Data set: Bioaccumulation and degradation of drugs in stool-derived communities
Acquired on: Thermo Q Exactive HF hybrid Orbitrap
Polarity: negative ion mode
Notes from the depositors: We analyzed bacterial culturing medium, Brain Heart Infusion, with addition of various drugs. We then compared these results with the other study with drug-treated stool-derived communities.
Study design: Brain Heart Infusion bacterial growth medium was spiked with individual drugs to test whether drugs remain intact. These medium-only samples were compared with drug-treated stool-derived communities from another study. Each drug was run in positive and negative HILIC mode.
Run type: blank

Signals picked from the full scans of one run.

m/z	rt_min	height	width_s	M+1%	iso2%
304.915	3.31	1.3e5	10	-	-
246.886	3.31	7.1e4	17	-	-
265.851	3.31	3.2e4	13	-	-
164.836	3.32	2.3e4	23	-	-
374.897	3.32	4.3e4	14	-	-
164.034	3.32	2.2e4	6	-	-
111.008	3.33	5.7e4	3	-	-
170.045	3.33	2.9e4	34	-	-
390.873	3.33	2.3e4	19	-	-
146.970	3.33	2.1e4	11	-	-
206.972	3.34	7.4e4	12	-	-
128.974	3.34	4.6e4	11	-	-
154.932	3.34	2.6e4	17	-	-
262.002	3.34	2.1e4	8	-	-
154.973	3.34	1.6e5	13	-	-
111.008	3.34	6.7e4	2	-	-
112.989	3.34	5.3e4	5	-	-
197.852	3.34	5.3e4	15	-	-
80.974	3.34	2.2e4	16	-	-
194.988	3.34	2.1e4	8	-	-
280.938	3.35	3.3e4	12	-	-
208.917	3.35	3.0e4	15	-	-
204.956	3.35	9.0e4	12	-	-
256.955	3.35	8.7e4	12	-	-
430.862	3.35	2.7e4	19	-	-
210.949	3.35	2.4e4	3	-	-
92.025	3.35	2.1e4	2	-	-
327.921	3.36	2.7e4	11	-	-
159.066	3.36	2.6e4	43	-	-
230.956	3.37	1.9e5	14	-	-
178.977	3.37	8.9e4	10	-	-
152.978	3.37	8.9e4	14	-	-
174.999	3.37	3.1e4	4	-	-
306.937	3.37	2.7e4	7	-	-
178.957	3.37	8.5e4	12	-	-
254.939	3.37	4.4e4	11	-	-
166.924	3.38	2.7e4	20	-	-
172.830	3.38	5.1e4	15	-	-
217.865	3.38	2.6e4	11	-	-
171.066	3.38	2.4e4	5	-	-
339.009	3.38	2.2e4	2	-	-
289.937	3.39	1.1e5	20	-	-
111.008	3.39	7.0e4	3	-	-
174.912	3.39	3.2e4	14	-	-
151.039	3.39	2.5e4	12	-	-
298.943	3.39	2.1e4	10	-	-
90.027	3.39	2.1e4	9	-	-
307.002	3.39	2.1e4	3	-	-
183.077	3.40	2.1e4	9	-	-
71.013	3.40	2.1e4	5	-	-
198.922	3.40	2.7e4	12	-	-
174.828	3.40	2.6e4	9	-	-
259.934	3.41	4.7e4	21	-	-
168.836	3.41	5.8e4	15	-	-
102.975	3.41	3.4e4	13	-	-
164.034	3.41	2.5e4	10	-	-
191.070	3.42	3.2e4	3	-	-
126.019	3.42	2.1e4	11	-	-
170.833	3.42	9.3e4	15	-	-
380.914	3.42	4.4e4	15	-	-
191.067	3.42	3.5e4	15	-	-
158.938	3.42	2.2e4	26	-	-
111.008	3.42	9.7e4	3	-	-
194.082	3.42	5.4e4	10	-	-
190.971	3.42	3.8e4	4	-	-
184.007	3.42	3.2e4	23	-	-
185.081	3.42	2.3e4	13	-	-
173.081	3.42	2.2e4	4	-	-
174.914	3.42	2.1e4	3	-	-
276.929	3.43	4.6e4	15	-	-
195.855	3.43	4.4e4	12	-	-
215.868	3.43	3.1e4	16	-	-
144.959	3.43	2.6e4	32	-	-
90.999	3.43	2.5e4	5	-	-
182.988	3.43	2.2e4	5	-	-
248.849	3.44	2.6e4	9	-	-
406.847	3.44	2.6e4	3	-	-
241.899	3.45	3.2e4	19	-	-
315.028	3.45	2.2e4	7	-	-
191.928	3.45	2.6e4	7	-	-
267.848	3.45	2.3e4	27	-	-
227.140	3.46	2.3e4	7	-	-
101.941	3.46	2.9e4	16	-	-
169.061	3.46	2.7e4	22	-	-
351.009	3.46	2.1e4	7	-	-
190.932	3.47	2.2e4	3	-	-
302.898	3.47	2.1e4	2	-	-
91.018	3.47	9.4e4	6	-	-
111.008	3.47	7.3e4	1	-	-
172.910	3.47	4.4e4	15	-	-
332.961	3.47	2.3e4	4	-	-
405.029	3.47	2.1e4	3	-	-
273.942	3.48	3.2e4	19	-	-
289.012	3.48	3.0e4	7	-	-
321.018	3.48	2.9e4	5	-	-
292.896	3.49	3.4e4	16	-	-
192.900	3.49	3.0e4	12	-	-
292.945	3.49	2.5e4	10	-	-
80.974	3.49	2.2e4	6	-	-
169.086	3.49	2.3e4	6	-	-
143.071	3.50	2.4e4	8	-	-
205.029	3.50	2.2e4	5	-	-
111.019	3.50	1.8e5	14	-	-
241.914	3.50	7.6e4	16	-	-
357.924	3.50	3.8e4	12	-	-
247.001	3.50	2.5e4	5	-	-
310.887	3.50	2.4e4	13	-	-
283.021	3.50	2.3e4	7	-	-
254.927	3.50	2.3e4	7	-	-
88.040	3.51	2.3e5	56	-	-
262.002	3.51	2.6e4	9	-	-
219.845	3.51	2.6e4	25	-	-
198.966	3.51	2.6e4	21	-	-
319.002	3.51	2.5e4	10	-	-
190.888	3.51	2.5e4	3	-	-
123.019	3.51	2.4e4	7	-	-
151.039	3.51	2.4e4	6	-	-
358.842	3.51	2.5e4	7	-	-
173.930	3.51	2.3e4	6	-	-
216.876	3.51	2.1e4	12	-	-
112.992	3.52	2.8e4	7	-	-
103.936	3.52	2.6e4	11	-	-
191.928	3.52	2.5e4	2	-	-
112.989	3.52	7.0e4	14	-	-
94.029	3.52	2.8e4	31	-	-
175.924	3.52	2.7e4	19	-	-
147.044	3.52	2.2e4	5	-	-
92.025	3.53	2.6e4	7	-	-
68.013	3.53	2.4e4	10	-	-
145.930	3.53	2.7e4	15	-	-
157.050	3.53	2.2e4	14	-	-
310.979	3.54	4.4e4	16	-	-
135.044	3.54	2.5e4	12	-	-
337.030	3.54	2.3e4	6	-	-
256.900	3.54	2.3e4	5	-	-
315.028	3.54	2.1e4	7	-	-
290.854	3.55	3.6e4	21	-	-
128.062	3.55	2.9e4	2	-	-
287.033	3.55	2.5e4	4	-	-
140.985	3.56	7.1e4	3	-	-
90.988	3.56	8.5e4	4	-	-
61.979	3.56	2.5e4	5	-	-
296.820	3.56	2.3e4	14	-	-
280.989	3.56	7.6e4	26	-	-
61.997	3.56	2.7e4	3	-	-
341.004	3.56	2.5e4	4	-	-
162.982	3.56	2.2e4	13	-	-
129.936	3.57	2.6e5	28	-	-
119.907	3.57	5.0e4	18	-	-
186.113	3.57	2.9e4	13	-	-
178.903	3.57	2.6e4	13	-	-
143.915	3.57	2.6e4	10	-	-
112.963	3.57	2.1e5	4	-	-
165.894	3.57	3.7e4	18	-	-
157.931	3.57	2.8e4	19	-	-
162.893	3.57	2.3e4	26	-	-
169.086	3.57	2.2e4	8	-	-
169.061	3.57	2.1e4	3	-	-
307.935	3.58	3.0e4	14	-	-
280.916	3.58	3.0e4	14	-	-
186.933	3.58	2.2e4	4	-	-
275.906	3.59	7.5e4	27	-	-
85.946	3.59	2.4e4	5	-	-
126.880	3.59	2.1e4	2	-	-
352.919	3.59	2.1e4	6	-	-
91.019	3.59	9.4e4	9	-	-
171.931	3.59	4.8e4	18	-	-
140.985	3.60	9.0e4	2	-	-
111.008	3.60	6.4e4	5	-	-
198.894	3.60	3.0e4	14	-	-
115.003	3.60	2.2e4	6	-	-
97.930	3.61	2.9e4	19	-	-
257.847	3.61	2.5e4	3	-	-
119.024	3.61	2.1e4	8	-	-
112.964	3.61	1.7e5	5	-	-
202.906	3.61	3.0e4	15	-	-
130.061	3.61	2.8e4	2	-	-
69.006	3.61	2.4e4	5	-	-
211.914	3.61	2.3e4	4	-	-
160.892	3.61	2.3e4	8	-	-
191.928	3.61	2.2e4	2	-	-
172.941	3.62	2.7e4	1	-	-
173.081	3.62	2.3e4	8	-	-
140.985	3.62	9.2e4	2	-	-
210.916	3.62	3.0e4	4	-	-
191.067	3.62	2.7e4	9	-	-
113.007	3.62	1.9e5	5	-	-
292.945	3.62	2.3e4	7	-	-
215.914	3.63	2.1e4	10	-	-
111.019	3.64	1.8e5	10	-	-
103.936	3.64	2.5e4	7	-	-
581.527	3.65	3.6e4	9	-	-
200.858	3.65	3.5e4	12	-	-
396.891	3.65	2.7e4	9	-	-
116.951	3.65	6.7e4	7	-	-
197.852	3.65	2.8e4	4	-	-
147.941	3.65	2.1e4	8	-	-
162.913	3.65	2.1e4	7	-	-
226.909	3.66	2.5e4	12	-	-
341.005	3.66	2.3e4	4	-	-
242.900	3.66	2.2e4	2	-	-
226.966	3.66	2.2e4	3	-	-
340.836	3.66	2.1e4	5	-	-
111.008	3.66	6.7e4	3	-	-
190.976	3.66	2.4e4	16	-	-
94.924	3.66	2.4e4	3	-	-
118.040	3.66	2.2e4	5	-	-
124.954	3.67	2.1e4	3	-	-
174.864	3.68	2.9e4	7	-	-
333.938	3.68	2.6e4	3	-	-
140.985	3.69	1.2e5	4	-	-
609.558	3.69	4.1e4	8	-	-
248.978	3.69	2.7e4	21	-	-
132.899	3.69	2.5e4	11	-	-
269.005	3.69	2.6e4	3	-	-
363.876	3.69	2.3e4	9	-	-
72.008	3.69	2.2e4	3	-	-
157.050	3.70	2.3e4	3	-	-
214.071	3.70	2.2e4	10	-	-
125.035	3.70	2.2e4	6	-	-
102.956	3.70	9.6e4	11	-	-
210.916	3.70	2.5e4	3	-	-
140.985	3.71	1.2e5	1	-	-
187.018	3.71	2.4e4	1	-	-
626.548	3.71	3.2e4	8	-	-
191.014	3.71	2.9e4	5	-	-
146.024	3.72	2.8e4	29	-	-
80.974	3.72	2.2e4	3	-	-
153.030	3.72	2.4e4	2	-	-
224.999	3.72	2.2e4	6	-	-
223.000	3.72	2.1e4	3	-	-
148.969	3.73	2.8e4	3	-	-
164.034	3.73	2.6e4	17	-	-
216.876	3.73	2.5e4	4	-	-
369.036	3.73	2.5e4	3	-	-
344.005	3.73	2.1e4	5	-	-
191.066	3.74	2.3e4	2	-	-
371.015	3.74	2.2e4	5	-	-
221.004	3.75	2.2e4	4	-	-
61.978	3.76	3.3e4	25	-	-
135.010	3.76	2.6e4	6	-	-
164.836	3.76	2.6e4	9	-	-
239.871	3.76	2.5e4	3	-	-
138.987	3.76	2.2e4	3	-	-
61.997	3.77	2.4e4	2	-	-
299.919	3.78	2.4e5	23	-	-
112.963	3.78	1.7e5	2	-	-
112.990	3.78	6.7e4	5	-	-
